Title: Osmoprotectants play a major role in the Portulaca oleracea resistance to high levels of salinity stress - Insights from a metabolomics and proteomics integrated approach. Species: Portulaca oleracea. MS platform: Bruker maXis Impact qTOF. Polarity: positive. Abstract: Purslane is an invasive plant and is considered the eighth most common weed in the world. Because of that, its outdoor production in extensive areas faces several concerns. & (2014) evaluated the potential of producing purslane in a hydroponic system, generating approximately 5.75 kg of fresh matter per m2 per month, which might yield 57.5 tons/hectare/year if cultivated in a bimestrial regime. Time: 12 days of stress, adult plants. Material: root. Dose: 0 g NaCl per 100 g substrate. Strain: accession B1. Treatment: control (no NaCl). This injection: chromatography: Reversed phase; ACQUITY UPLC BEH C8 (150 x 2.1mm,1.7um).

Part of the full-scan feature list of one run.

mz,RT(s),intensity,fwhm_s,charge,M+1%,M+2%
119.1,66,1.4e3,4,-,-,-
360.1,68,1.8e3,3,-,-,-
116.1,69,1.9e3,3,-,-,-
242.1,69,2.4e3,5,-,-,-
222.1,69,1.9e3,2,-,-,-
119.1,70,1.6e3,3,-,-,-
117.1,71,2.0e3,2,-,-,-
276.0,72,2.4e3,14,-,-,-
523.2,72,2.4e3,3,-,-,-
388.2,72,2.1e3,3,-,-,-
441.1,72,2.0e3,2,-,-,-
558.1,72,1.6e3,3,-,-,-
541.1,72,1.3e3,2,-,-,-
533.2,73,1.8e3,3,-,-,-
522.2,73,1.5e3,2,-,-,-
136.1,73,1.6e3,3,-,-,-
367.1,74,1.2e3,3,-,-,-
576.1,74,2.2e3,13,-,-,-
397.0,74,1.5e3,4,-,-,-
149.0,76,1.6e3,8,-,-,-
739.2,76,1.4e3,13,-,-,-
707.2,79,1.8e3,13,-,-,-
441.1,79,1.7e3,5,-,-,-
685.2,81,1.4e3,3,-,-,-
119.1,81,1.3e3,2,-,-,-
397.0,82,1.7e3,4,-,-,-
136.1,84,1.7e3,6,-,-,-
278.0,86,1.5e3,2,-,-,-
157.0,88,2.3e3,6,-,-,-
119.1,88,1.6e3,6,-,-,-
293.0,88,1.4e3,4,-,-,-
89.0,89,2.1e3,4,-,-,-
278.0,89,2.4e3,2,-,-,-
152.1,89,1.4e3,3,-,-,-
103.1,92,2.3e3,58,-,-,-
285.3,94,1.2e3,2,-,-,-
119.1,96,1.5e3,3,-,-,-
305.1,97,1.6e3,4,-,-,-
527.2,102,1.6e3,3,-,-,-
325.1,102,1.9e3,4,-,-,-
343.1,103,2.4e3,5,-,-,-
522.2,103,1.8e3,6,-,-,-
119.1,107,1.4e3,8,-,-,-
149.0,112,1.9e3,57,-,-,-
159.0,120,1.6e3,6,-,-,-
119.1,120,1.4e3,3,-,-,-
203.0,122,1.3e3,5,-,-,-
119.1,124,2.1e3,6,-,-,-
159.0,130,1.3e3,3,-,-,-
203.0,132,1.3e3,6,-,-,-
159.0,133,1.1e3,2,-,-,-
159.0,137,1.5e3,3,-,-,-
159.0,143,1.3e3,4,-,-,-
203.0,143,1.4e3,3,-,-,-
119.1,143,1.6e3,7,-,-,-
225.1,143,1.4e3,8,-,-,-
142.0,144,2.3e3,64,-,-,-
203.0,147,1.2e3,2,-,-,-
119.1,148,1.7e3,5,-,-,-
231.0,152,1.8e3,7,-,-,-
439.0,153,2.2e3,7,-,-,-
409.0,155,1.9e3,4,-,-,-
154.1,156,1.5e3,2,-,-,-
149.0,156,1.9e3,77,-,-,-
137.1,160,1.8e3,7,-,-,-
243.0,164,1.9e3,10,-,-,-
119.1,164,1.9e3,5,-,-,-
142.0,165,1.6e3,5,-,-,-
431.0,167,2.2e3,7,-,-,-
142.0,173,2.0e3,6,-,-,-
210.1,178,2.1e3,8,-,-,-
119.1,178,1.5e3,9,-,-,-
334.1,179,2.0e3,9,-,-,-
159.0,180,1.3e3,4,-,-,-
203.0,181,1.2e3,3,-,-,-
142.0,189,1.8e3,12,-,-,-
342.2,193,1.6e3,8,-,-,-
203.0,195,1.3e3,3,-,-,-
142.0,199,1.7e3,15,-,-,-
225.1,200,1.2e3,3,-,-,-
181.1,207,1.8e3,9,-,-,-
142.0,213,1.3e3,5,-,-,-
159.0,220,1.2e3,9,-,-,-
149.0,221,1.8e3,18,-,-,-
142.0,222,1.9e3,8,-,-,-
180.1,224,1.3e3,2,-,-,-
119.1,227,1.6e3,13,-,-,-
342.2,229,1.1e3,2,-,-,-
203.0,240,1.6e3,4,-,-,-
119.1,245,1.3e3,3,-,-,-
164.1,248,1.6e3,2,-,-,-
225.1,254,1.1e3,3,-,-,-
149.0,254,2.0e3,24,-,-,-
142.0,255,1.5e3,14,-,-,-
119.1,259,1.7e3,14,-,-,-
203.0,261,1.2e3,7,-,-,-
152.1,262,2.2e3,12,-,-,-
225.1,262,1.1e3,2,-,-,-
142.0,263,1.7e3,5,-,-,-
119.1,266,1.4e3,3,-,-,-
